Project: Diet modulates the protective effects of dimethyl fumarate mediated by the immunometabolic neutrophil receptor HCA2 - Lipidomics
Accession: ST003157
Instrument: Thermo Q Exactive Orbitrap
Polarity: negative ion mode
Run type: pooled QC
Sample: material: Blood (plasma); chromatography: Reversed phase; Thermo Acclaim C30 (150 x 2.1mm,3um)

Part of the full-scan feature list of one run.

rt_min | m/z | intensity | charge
22.31 | 1068.7985 | 7.0e4 | -
22.31 | 943.8593 | 6.0e4 | 1
22.31 | 934.8248 | 4.6e4 | -
22.31 | 1041.0425 | 4.6e4 | -
22.31 | 840.7942 | 4.6e4 | -
22.31 | 798.8481 | 4.5e4 | -
22.31 | 799.8247 | 4.4e4 | -
22.31 | 714.9291 | 4.3e4 | -
22.31 | 663.8496 | 4.2e4 | -
22.31 | 862.8492 | 4.1e4 | -
22.31 | 774.8037 | 3.8e4 | -
22.31 | 910.7778 | 3.7e4 | -
22.31 | 916.8550 | 3.7e4 | -
22.31 | 398.9515 | 3.6e4 | -
22.31 | 647.8603 | 3.6e4 | -
22.31 | 960.7992 | 3.4e4 | -
22.36 | 864.8374 | 1.3e5 | 1
22.36 | 932.8251 | 1.1e5 | -
22.36 | 1054.7823 | 9.3e4 | 1
22.36 | 793.8686 | 9.0e4 | -
22.36 | 877.8402 | 7.0e4 | -
22.36 | 945.8274 | 6.7e4 | 1
22.36 | 739.8955 | 5.8e4 | 1
22.36 | 823.8697 | 5.2e4 | -
22.36 | 807.8837 | 5.1e4 | 1
22.36 | 1013.8161 | 5.1e4 | 1
22.36 | 782.9153 | 4.9e4 | -
22.36 | 875.8722 | 4.8e4 | 1
22.36 | 848.8671 | 4.7e4 | -
22.36 | 918.8909 | 4.4e4 | -
22.36 | 1027.8372 | 4.2e4 | -
22.36 | 730.8594 | 4.0e4 | -
22.36 | 984.8435 | 3.7e4 | -
22.36 | 959.8485 | 3.6e4 | -
22.36 | 919.0827 | 3.5e4 | -
22.36 | 1038.8170 | 3.5e4 | -
22.41 | 1011.8480 | 3.7e4 | -
22.58 | 648.3672 | 7.3e4 | -
22.58 | 844.5868 | 4.8e4 | 1
22.58 | 854.6169 | 4.3e4 | -
22.58 | 872.6186 | 4.2e4 | 1
22.58 | 798.5530 | 3.9e4 | -
22.58 | 1333.1462 | 3.4e4 | 1
22.84 | 311.2023 | 4.9e4 | -
23.32 | 676.3980 | 1.3e5 | -
23.32 | 648.3668 | 6.4e4 | -
23.32 | 666.3690 | 5.0e4 | -
23.32 | 715.4613 | 3.5e4 | -
23.32 | 1305.1152 | 3.4e4 | -
23.49 | 753.8549 | 3.4e4 | -
23.54 | 855.8361 | 3.7e4 | -
23.56 | 719.8611 | 3.4e4 | -
23.59 | 560.9039 | 3.6e4 | -
23.61 | 962.8342 | 4.7e4 | -
23.69 | 1202.7818 | 3.4e4 | -
23.79 | 726.8784 | 4.5e4 | -
23.84 | 1182.9613 | 3.4e4 | -
23.86 | 1249.0503 | 3.9e4 | -
23.99 | 760.8635 | 3.7e4 | -
24.01 | 1126.8969 | 3.6e4 | -
24.04 | 1210.9934 | 3.6e4 | -
24.08 | 896.8390 | 3.9e4 | -
24.11 | 765.8765 | 5.2e4 | -
24.20 | 969.8400 | 4.3e4 | -
24.27 | 1137.9291 | 4.0e4 | -
24.27 | 840.8737 | 3.9e4 | -
24.27 | 930.8349 | 3.8e4 | -
24.27 | 1030.8212 | 3.7e4 | -
24.35 | 1190.7555 | 4.6e4 | -
24.35 | 1003.8342 | 3.5e4 | -
24.38 | 1136.7859 | 5.2e4 | -
24.40 | 1122.7687 | 6.1e4 | 1
24.40 | 833.8646 | 4.6e4 | -
24.42 | 799.8710 | 4.6e4 | -
24.47 | 998.8212 | 4.0e4 | -
24.50 | 976.8496 | 3.4e4 | -
24.57 | 1165.9578 | 4.3e4 | -
24.59 | 772.8857 | 3.8e4 | -
24.59 | 935.8457 | 3.7e4 | -
24.61 | 1066.8073 | 3.8e4 | -
24.69 | 731.8832 | 5.1e4 | -
24.69 | 1204.7741 | 4.4e4 | -
24.71 | 894.8452 | 4.4e4 | -
24.79 | 1221.0184 | 4.4e4 | -
24.79 | 794.8635 | 4.3e4 | -
24.79 | 1306.1161 | 3.5e4 | -
24.82 | 1105.8145 | 3.7e4 | -
24.84 | 690.8829 | 4.5e4 | -
24.84 | 1250.0527 | 3.6e4 | -
24.93 | 867.8575 | 3.8e4 | 2
24.95 | 901.8524 | 4.0e4 | -
25.00 | 758.8693 | 6.2e4 | -
25.00 | 1193.9918 | 5.0e4 | -
25.00 | 964.8269 | 3.5e4 | -
25.02 | 1154.9292 | 4.0e4 | -
25.02 | 1277.0820 | 3.9e4 | -
25.05 | 697.8888 | 3.8e4 | -
25.08 | 1472.7360 | 3.4e4 | -
25.11 | 1192.9895 | 4.9e4 | -
25.11 | 1098.8073 | 3.7e4 | -
25.13 | 548.9428 | 5.6e4 | -
25.15 | 1081.8035 | 4.1e4 | -
25.24 | 1136.9254 | 4.4e4 | -
25.36 | 1164.9584 | 5.0e4 | -
25.36 | 1222.0218 | 3.9e4 | -
25.36 | 1278.0848 | 3.6e4 | -
25.36 | 971.8332 | 3.6e4 | -
25.46 | 1258.7449 | 3.5e4 | -
25.51 | 1071.8221 | 3.8e4 | -
25.60 | 1065.8170 | 4.4e4 | -
25.62 | 997.8318 | 5.3e4 | -
25.69 | 1037.8272 | 3.9e4 | -
25.76 | 1044.8352 | 3.5e4 | -
25.76 | 1326.7331 | 3.5e4 | -
26.04 | 1272.7608 | 3.5e4 | -
26.39 | 1149.7905 | 3.6e4 | -
26.52 | 634.8894 | 4.9e4 | -
27.27 | 1133.8020 | 4.5e4 | -
27.33 | 1095.8182 | 3.4e4 | -
29.15 | 997.8292 | 3.8e4 | -
29.75 | 1296.8051 | 3.6e4 | -
29.75 | 465.7872 | 3.4e4 | -
30.79 | 566.9011 | 4.2e4 | -
30.90 | 732.4601 | 1.1e5 | -
30.90 | 705.4316 | 7.9e4 | -
30.99 | 929.8185 | 4.3e4 | -
31.01 | 733.4631 | 5.6e4 | -
31.03 | 690.4492 | 4.8e4 | -
31.17 | 706.8091 | 4.5e4 | -
31.22 | 1065.8100 | 3.5e4 | -
31.45 | 678.3947 | 7.9e4 | -
31.45 | 826.5835 | 5.0e4 | -
31.45 | 728.4735 | 4.3e4 | -
31.45 | 696.3974 | 3.9e4 | -
31.74 | 725.8515 | 5.4e4 | -
31.78 | 789.5257 | 3.6e4 | -
31.78 | 1065.8157 | 3.4e4 | -
31.83 | 676.3972 | 2.2e5 | -
31.83 | 704.4286 | 1.9e5 | -
31.83 | 500.7850 | 7.7e4 | -
31.83 | 706.4266 | 6.7e4 | -
31.83 | 793.8403 | 5.3e4 | -
31.83 | 694.3997 | 5.3e4 | -
31.83 | 670.7315 | 5.2e4 | -
31.83 | 690.4134 | 3.4e4 | -
31.85 | 666.3685 | 6.5e4 | -
31.88 | 702.8767 | 5.0e4 | -
31.99 | 589.8796 | 5.0e4 | -
32.16 | 816.5538 | 4.7e4 | -
32.23 | 997.8280 | 3.9e4 | -
32.45 | 570.8334 | 4.2e4 | -
32.52 | 700.4783 | 7.9e4 | -
32.52 | 997.8093 | 3.5e4 | -
32.54 | 1065.8114 | 4.0e4 | -
32.54 | 762.4897 | 3.7e4 | -
32.59 | 861.8286 | 4.4e4 | -
32.90 | 640.3343 | 3.5e4 | -
32.94 | 799.5546 | 3.6e4 | -
33.18 | 842.7839 | 4.0e4 | -
33.25 | 997.8288 | 4.0e4 | -
33.27 | 649.3688 | 5.8e4 | -
33.36 | 575.8641 | 5.0e4 | -
33.40 | 700.4424 | 5.8e4 | -
33.49 | 910.7716 | 4.3e4 | -
33.54 | 983.7891 | 4.2e4 | -
33.85 | 659.3978 | 6.7e4 | -
33.87 | 742.4891 | 1.1e5 | -
33.87 | 687.4290 | 1.0e5 | -
33.89 | 643.8520 | 7.4e4 | -
33.89 | 1065.8021 | 3.6e4 | -
34.16 | 674.7254 | 4.3e4 | -
34.16 | 882.6458 | 3.5e4 | -
34.18 | 743.4920 | 6.1e4 | -
34.18 | 728.5096 | 5.5e4 | -
34.27 | 844.5851 | 3.5e4 | -
34.34 | 756.5410 | 3.8e4 | -
34.60 | 692.7923 | 3.9e4 | -
34.95 | 686.4261 | 2.2e5 | -
34.95 | 438.0987 | 8.8e4 | -
34.95 | 788.5225 | 5.9e4 | -
34.95 | 668.3657 | 5.1e4 | -
34.95 | 638.3370 | 4.6e4 | 1
34.95 | 672.4120 | 4.3e4 | 2
34.95 | 761.4943 | 4.1e4 | -
34.95 | 679.3973 | 3.4e4 | -
34.97 | 734.4582 | 4.7e4 | 1
34.97 | 701.4812 | 3.5e4 | -
35.24 | 514.8004 | 7.1e4 | -
35.24 | 779.8272 | 6.7e4 | -
35.26 | 624.8045 | 5.8e4 | -
35.26 | 556.8168 | 3.9e4 | -
35.40 | 657.8670 | 5.8e4 | -
35.40 | 854.6147 | 3.7e4 | -
35.42 | 428.0698 | 5.5e4 | -
35.44 | 774.7964 | 3.8e4 | -
35.56 | 702.8769 | 4.3e4 | -
35.71 | 714.4576 | 1.7e5 | 1
35.71 | 658.3948 | 1.2e5 | -
35.71 | 798.5516 | 6.5e4 | -
35.71 | 650.3631 | 5.2e4 | -
35.71 | 672.4462 | 4.8e4 | -
35.74 | 648.3659 | 1.5e5 | -
35.74 | 677.4001 | 1.1e5 | -
35.74 | 770.5202 | 8.8e4 | 1
35.74 | 760.4913 | 8.6e4 | -
35.80 | 638.8212 | 5.7e4 | -
36.16 | 434.8932 | 4.1e4 | -
36.33 | 978.7593 | 3.6e4 | -
36.40 | 687.7606 | 3.9e4 | -
36.49 | 915.8021 | 5.2e4 | -
36.64 | 352.8538 | 1.6e5 | -
36.64 | 571.8503 | 1.6e5 | -
36.64 | 366.8693 | 1.2e5 | -
36.64 | 557.8345 | 1.1e5 | -
36.64 | 585.8660 | 9.2e4 | -
36.64 | 434.8569 | 7.6e4 | -
36.64 | 366.9057 | 6.9e4 | 1
36.64 | 567.8558 | 5.3e4 | -
36.64 | 483.7974 | 4.9e4 | -
36.64 | 488.8290 | 4.9e4 | -
36.64 | 553.8400 | 4.0e4 | -
36.64 | 656.7162 | 3.6e4 | -
36.64 | 599.8813 | 3.6e4 | -
36.66 | 503.8820 | 3.8e4 | -
36.66 | 688.7414 | 3.6e4 | -
36.69 | 847.8146 | 6.2e4 | -
36.71 | 928.8361 | 7.4e5 | 1
36.71 | 602.9137 | 6.4e5 | 1
36.71 | 996.8232 | 6.1e5 | 1
36.71 | 670.9015 | 5.8e5 | 1
36.71 | 738.8891 | 5.3e5 | 1
36.71 | 806.8766 | 5.2e5 | 1
36.71 | 1064.8114 | 4.8e5 | 1
36.71 | 874.8641 | 4.6e5 | 1
36.71 | 1132.7983 | 4.3e5 | 1
36.71 | 942.8516 | 4.2e5 | 1
36.71 | 1010.8398 | 4.0e5 | 1
36.71 | 1200.7863 | 3.3e5 | 1
36.71 | 1078.8264 | 3.2e5 | -
36.71 | 1146.8156 | 2.8e5 | 1
36.71 | 1268.7715 | 2.6e5 | 1
36.71 | 1003.8314 | 2.3e5 | 1
36.71 | 1214.8025 | 2.3e5 | 1
36.71 | 1336.7598 | 2.2e5 | -
36.71 | 969.8380 | 2.2e5 | -
36.71 | 962.8298 | 1.9e5 | -
36.71 | 1282.7881 | 1.9e5 | 1
36.71 | 799.8689 | 1.9e5 | -
36.71 | 833.8629 | 1.7e5 | -
36.71 | 1418.7617 | 1.7e5 | 1
36.71 | 826.8544 | 1.7e5 | -
36.71 | 1071.8180 | 1.7e5 | -
36.71 | 1030.8178 | 1.7e5 | -
36.71 | 1350.7773 | 1.7e5 | -
36.71 | 1037.8264 | 1.7e5 | -
36.71 | 1404.7470 | 1.7e5 | -
36.71 | 1139.8068 | 1.6e5 | -
36.71 | 1098.8034 | 1.5e5 | -
36.71 | 758.8665 | 1.5e5 | -
36.71 | 752.9045 | 1.4e5 | -
36.71 | 901.8501 | 1.4e5 | -
36.71 | 935.8443 | 1.4e5 | -
36.71 | 820.8932 | 1.4e5 | -
36.71 | 1472.7335 | 1.3e5 | -
36.71 | 894.8413 | 1.3e5 | -
36.71 | 1234.7758 | 1.2e5 | -
36.71 | 867.8560 | 1.2e5 | -
36.71 | 1112.8215 | 1.1e5 | -
36.71 | 1486.7516 | 1.1e5 | 1
36.71 | 765.8747 | 1.1e5 | -
36.71 | 888.8811 | 1.1e5 | -
36.71 | 1275.7795 | 1.1e5 | -
36.71 | 616.9291 | 1.1e5 | -
36.71 | 1044.8321 | 1.0e5 | -
36.71 | 956.8696 | 1.0e5 | -
36.71 | 1207.7970 | 1.0e5 | -
36.71 | 1180.8087 | 9.8e4 | -
36.71 | 1166.7921 | 9.5e4 | -
36.71 | 684.9169 | 9.1e4 | -
36.71 | 1554.7362 | 8.7e4 | -
36.71 | 1622.7219 | 8.4e4 | -
36.71 | 690.8794 | 8.1e4 | -
36.71 | 697.8869 | 7.9e4 | -
36.71 | 1004.3315 | 7.9e4 | 2
36.71 | 1540.7208 | 7.7e4 | -
36.71 | 772.8821 | 7.6e4 | -
36.71 | 1092.8446 | 7.5e4 | -
36.71 | 1024.8568 | 7.3e4 | -
36.71 | 1160.8346 | 6.2e4 | -
36.71 | 1296.8043 | 5.9e4 | -
36.71 | 1547.7273 | 4.6e4 | -
36.71 | 1432.7703 | 4.6e4 | -
36.71 | 1340.7459 | 3.5e4 | -
36.71 | 1364.7901 | 3.5e4 | -
36.77 | 534.9259 | 4.9e5 | 1
36.77 | 452.9228 | 4.6e5 | -
36.77 | 1105.8124 | 2.0e5 | 1
36.77 | 316.9474 | 1.7e5 | -
36.77 | 466.9382 | 1.6e5 | -
36.77 | 384.9351 | 1.5e5 | -
36.77 | 1173.8004 | 1.4e5 | -
36.77 | 731.8818 | 1.3e5 | -
36.77 | 1309.7734 | 1.0e5 | -
36.77 | 1343.7674 | 9.7e4 | 1
36.77 | 976.8472 | 9.6e4 | -
36.77 | 1174.7886 | 8.2e4 | -
36.77 | 970.8275 | 7.4e4 | -
36.77 | 1256.7914 | 7.1e4 | -
36.77 | 1038.8172 | 7.1e4 | -
36.77 | 1500.7618 | 6.9e4 | -
36.77 | 668.8418 | 5.8e4 | -
36.77 | 672.8605 | 5.4e4 | -
36.77 | 1172.7827 | 5.1e4 | -
36.77 | 1052.8269 | 5.1e4 | -
36.77 | 682.8575 | 4.4e4 | -
36.77 | 600.8542 | 4.3e4 | -
36.77 | 1382.7528 | 4.2e4 | -
36.81 | 830.8384 | 2.7e5 | -
36.81 | 694.8632 | 2.7e5 | -
36.81 | 762.8507 | 2.6e5 | -
36.81 | 626.8753 | 2.2e5 | -
36.81 | 898.8267 | 2.0e5 | -
36.81 | 558.8877 | 2.0e5 | -
36.81 | 966.8140 | 1.5e5 | -
36.81 | 912.8422 | 1.0e5 | -
36.81 | 902.8390 | 9.6e4 | -
36.81 | 1034.7998 | 9.4e4 | -
36.81 | 698.8742 | 9.2e4 | -
36.81 | 492.9157 | 8.8e4 | -
36.81 | 766.8622 | 7.8e4 | -
36.81 | 980.8299 | 7.7e4 | -
36.81 | 850.9024 | 7.7e4 | -
36.81 | 834.8499 | 7.1e4 | -
36.81 | 916.8529 | 5.4e4 | -
36.81 | 714.9281 | 5.1e4 | -
36.81 | 918.8903 | 4.6e4 | -
36.81 | 986.8768 | 3.8e4 | -
36.81 | 622.9632 | 3.5e4 | -
36.86 | 458.0019 | 1.6e5 | -
36.86 | 383.9824 | 1.3e5 | -
36.86 | 532.0204 | 1.1e5 | -
36.86 | 606.0399 | 4.8e4 | -
36.86 | 498.7855 | 4.7e4 | -
36.90 | 547.9595 | 4.2e4 | -
36.90 | 344.0064 | 3.6e4 | -
37.00 | 469.7840 | 1.4e5 | 1
37.00 | 688.7452 | 4.0e4 | -
37.00 | 660.7136 | 3.4e4 | -
37.19 | 469.7837 | 9.5e4 | -
37.19 | 483.7997 | 9.5e4 | -
37.19 | 500.7875 | 5.7e4 | 1
37.19 | 514.8031 | 4.5e4 | 1
37.19 | 674.7294 | 4.2e4 | 1
37.19 | 497.8155 | 4.0e4 | -
37.57 | 469.7831 | 1.2e5 | 1
37.57 | 483.7990 | 1.1e5 | 1
37.57 | 498.7864 | 5.7e4 | -
37.57 | 352.8549 | 4.7e4 | -
37.57 | 500.7869 | 4.7e4 | -
37.57 | 497.8148 | 4.6e4 | -
37.57 | 512.8018 | 4.3e4 | -
37.57 | 413.7931 | 4.1e4 | -
37.57 | 366.8706 | 3.9e4 | -
37.57 | 674.7278 | 3.8e4 | -
37.57 | 514.8023 | 3.4e4 | -
